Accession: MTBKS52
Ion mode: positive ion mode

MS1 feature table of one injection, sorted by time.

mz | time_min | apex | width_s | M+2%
141.964 | 13.94 | 6.8e1 | 8 | -
153.965 | 13.94 | 2.0e1 | 4 | -
636.629 | 13.94 | 1.0e1 | 3 | -
112.531 | 13.95 | 2.3e1 | 5 | -
478.420 | 13.95 | 2.0e1 | 3 | -
354.909 | 13.97 | 1.4e1 | 4 | -
119.015 | 13.98 | 1.0e1 | 4 | -
566.535 | 13.99 | 1.9e1 | 5 | -
100.510 | 14.00 | 7.2e1 | 74 | -
578.535 | 14.01 | 1.4e1 | 4 | -
540.538 | 14.02 | 1.2e1 | 5 | -
108.017 | 14.02 | 9.1e0 | 4 | -
286.909 | 14.03 | 1.6e1 | 4 | -
143.005 | 14.03 | 1.4e1 | 4 | -
581.560 | 14.03 | 1.3e1 | 5 | -
143.963 | 14.04 | 7.1e1 | 6 | -
355.267 | 14.04 | 2.1e1 | 9 | -
150.000 | 14.04 | 5.1e0 | 4 | -
142.985 | 14.05 | 1.9e1 | 4 | -
186.976 | 14.06 | 7.7e1 | 5 | -
476.451 | 14.06 | 1.3e1 | 3 | -
172.977 | 14.06 | 8.4e0 | 5 | -
674.649 | 14.07 | 7.7e0 | 4 | -
566.549 | 14.08 | 2.3e1 | 7 | -
274.900 | 14.08 | 9.1e0 | 5 | -
113.959 | 14.09 | 1.9e1 | 4 | -
101.010 | 14.10 | 1.2e1 | 6 | -
614.497 | 14.10 | 1.9e1 | 4 | -
707.496 | 14.10 | 1.6e1 | 3 | -
158.962 | 14.12 | 3.5e1 | 3 | -
548.581 | 14.12 | 1.2e1 | 4 | -
100.014 | 14.14 | 2.2e1 | 14 | -
482.457 | 14.15 | 1.9e1 | 3 | -
456.505 | 14.15 | 9.0e0 | 4 | -
101.074 | 14.16 | 4.2e1 | 5 | -
137.964 | 14.16 | 1.5e1 | 3 | -
113.972 | 14.16 | 1.4e1 | 5 | -
751.498 | 14.17 | 1.8e1 | 5 | -
110.524 | 14.17 | 1.0e1 | 10 | -
115.970 | 14.19 | 1.3e1 | 4 | -
